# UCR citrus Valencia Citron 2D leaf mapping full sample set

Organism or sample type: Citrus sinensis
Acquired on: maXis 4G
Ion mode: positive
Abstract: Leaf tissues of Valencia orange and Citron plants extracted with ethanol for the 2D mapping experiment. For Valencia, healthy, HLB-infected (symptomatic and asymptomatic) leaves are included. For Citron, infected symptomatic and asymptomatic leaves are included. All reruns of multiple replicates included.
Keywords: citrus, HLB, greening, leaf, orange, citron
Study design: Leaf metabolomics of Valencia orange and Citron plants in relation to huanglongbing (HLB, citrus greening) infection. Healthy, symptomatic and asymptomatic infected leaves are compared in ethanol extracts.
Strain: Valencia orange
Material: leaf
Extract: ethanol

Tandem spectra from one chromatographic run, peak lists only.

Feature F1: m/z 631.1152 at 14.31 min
226.951:4 241.974:6 249.975:7 301.063:3 325.936:4 360.328:5 373.090:6 375.067:4 403.177:5 404.074:6 428.948:3 440.974:4 441.230:4 560.556:4 583.127:3 628.427:5 629.165:4 631.113:100

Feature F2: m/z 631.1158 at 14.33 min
118.995:3 132.986:3 193.991:5 297.136:5 300.060:3 302.051:4 355.077:5 356.074:3 360.901:3 374.088:3 386.912:3 407.843:5 423.843:4 428.921:4 431.933:3 468.891:3 556.244:4 631.114:100

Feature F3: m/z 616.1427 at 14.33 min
149.045:28 151.040:21 167.055:26 239.094:31 240.098:31 241.094:25 285.011:20 286.011:27 300.061:26 301.059:39 355.074:40 356.069:51 357.071:100 358.070:79 359.065:29 613.185:99 614.179:35 616.141:67

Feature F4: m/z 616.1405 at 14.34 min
149.046:23 167.053:28 239.091:24 240.092:33 241.093:50 286.005:30 299.063:47 301.058:42 302.055:30 355.069:38 356.068:40 357.068:82 358.070:73 359.067:45 580.126:23 613.187:100 614.174:32 616.138:37

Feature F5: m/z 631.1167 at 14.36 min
152.966:5 184.886:5 210.921:5 215.997:8 217.938:5 348.000:8 388.913:6 389.063:6 408.993:5 422.181:5 439.985:6 441.324:5 446.880:5 448.900:5 501.002:5 510.971:5 559.523:5 631.110:100

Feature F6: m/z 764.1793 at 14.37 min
147.068:26 149.046:36 167.055:43 225.044:100 239.100:43 241.093:23 281.046:23 299.063:58 301.059:61 344.980:30 357.069:32 358.073:32 360.035:25 361.030:38 505.099:23 760.206:32 761.220:38 762.223:23

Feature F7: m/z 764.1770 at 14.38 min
149.043:32 222.083:31 223.077:38 225.042:35 283.034:36 299.061:86 300.060:66 301.061:69 344.977:37 356.066:41 359.028:44 361.025:37 429.092:37 431.095:58 504.086:36 760.223:84 761.230:84 764.177:100

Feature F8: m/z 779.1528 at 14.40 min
87.975:11 193.138:14 235.964:10 295.910:12 317.877:16 331.960:11 367.962:12 368.970:9 396.969:12 487.281:9 488.908:9 578.711:14 631.780:13 641.025:11 775.227:25 776.233:23 777.224:16 779.150:100

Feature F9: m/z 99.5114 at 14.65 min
74.937:6 76.929:4 78.999:9 84.994:3 88.002:29 89.001:16 91.964:3 92.996:3 94.942:3 97.009:100 97.089:4 98.006:42

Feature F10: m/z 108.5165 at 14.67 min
84.005:13 87.005:14 88.003:18 94.012:9 95.990:9 96.008:6 97.007:9 98.013:100 101.006:11 106.009:11

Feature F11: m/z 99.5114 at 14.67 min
74.938:3 79.000:6 80.940:3 88.003:65 88.118:2 89.003:20 96.011:1 96.905:2 97.008:100 97.093:1 98.005:38

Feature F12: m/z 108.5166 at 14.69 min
77.996:30 78.999:26 80.931:21 82.928:15 85.943:19 87.002:48 88.021:32 89.908:15 95.010:27 96.007:53 97.010:58 98.012:100 98.943:23 99.949:30 106.008:34

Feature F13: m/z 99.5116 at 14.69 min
78.997:6 79.994:10 80.930:3 87.004:26 88.003:49 88.019:8 89.001:10 90.946:8 92.949:4 96.008:21 97.009:100 98.006:28

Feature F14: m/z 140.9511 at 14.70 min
85.945:6 87.949:7 96.971:4 97.969:6 98.972:10 117.946:5 117.985:4 118.940:8 118.967:6 119.948:5 121.953:6 125.958:8 126.935:5 128.951:5 129.953:3 132.966:6 140.951:100

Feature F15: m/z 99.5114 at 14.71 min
78.996:14 79.016:9 87.003:42 88.004:18 88.022:15 88.999:6 89.938:3 90.948:7 93.001:4 96.009:34 96.853:3 97.008:100 98.006:23

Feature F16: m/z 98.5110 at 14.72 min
74.936:2 77.997:13 81.958:3 87.003:99 87.087:3 87.117:4 88.004:14 88.021:2 90.946:4 95.011:11 95.032:4 96.008:100 96.988:2 97.009:17

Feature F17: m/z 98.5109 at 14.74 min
75.995:2 77.998:10 78.999:2 83.995:1 86.006:4 87.003:100 88.004:7 89.926:1 90.946:2 93.872:1 95.012:4 96.008:85 97.008:24

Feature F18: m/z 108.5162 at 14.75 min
77.999:21 85.002:2 86.004:9 87.003:100 88.023:3 89.941:3 89.962:2 90.948:5 95.010:8 96.009:67 97.011:3 97.027:3 98.012:2 99.946:7 105.014:5 105.038:2 106.013:3 106.034:2

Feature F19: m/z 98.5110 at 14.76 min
77.997:13 82.995:2 86.919:2 87.004:100 87.983:1 88.005:5 89.964:3 90.947:4 93.065:2 95.987:2 96.008:76 97.008:16

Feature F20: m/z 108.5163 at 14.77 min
77.998:20 82.992:2 86.007:7 87.003:100 87.032:1 88.002:2 88.023:3 90.944:3 95.016:3 96.008:50 96.085:1 99.943:4 100.943:3 105.013:11 105.973:2

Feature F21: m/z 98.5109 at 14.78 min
74.939:4 77.999:10 78.063:2 86.007:4 87.004:100 88.005:11 88.025:4 89.072:2 91.998:3 95.010:6 95.857:3 95.981:3 96.008:76 96.061:3 97.010:32

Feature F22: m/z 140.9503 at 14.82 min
84.043:13 90.946:31 91.026:12 106.941:9 108.957:8 111.966:9 112.966:11 113.963:19 115.975:8 118.031:10 118.945:9 121.958:9 125.959:9 128.949:9 130.965:10 131.973:17 132.965:16 140.950:100

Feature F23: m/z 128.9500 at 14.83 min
85.005:13 97.028:39 97.991:22 98.012:7 100.019:11 105.980:15 106.033:22 106.962:11 110.911:10 113.925:5 118.942:9 118.968:11 120.961:12 128.948:100

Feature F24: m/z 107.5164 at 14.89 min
77.001:87 86.005:66 87.003:68 88.930:95 96.000:100 97.934:39

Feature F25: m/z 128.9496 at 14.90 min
87.964:10 88.951:15 97.030:22 106.976:5 111.968:10 112.991:17 119.950:6 124.970:10 128.952:100

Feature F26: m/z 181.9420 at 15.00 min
88.930:23 90.947:19 96.972:20 100.945:19 106.940:13 112.951:14 113.962:59 114.954:14 118.942:33 128.952:21 128.975:13 130.967:23 131.964:21 141.959:65 157.970:22 158.973:25 159.970:100 167.952:14
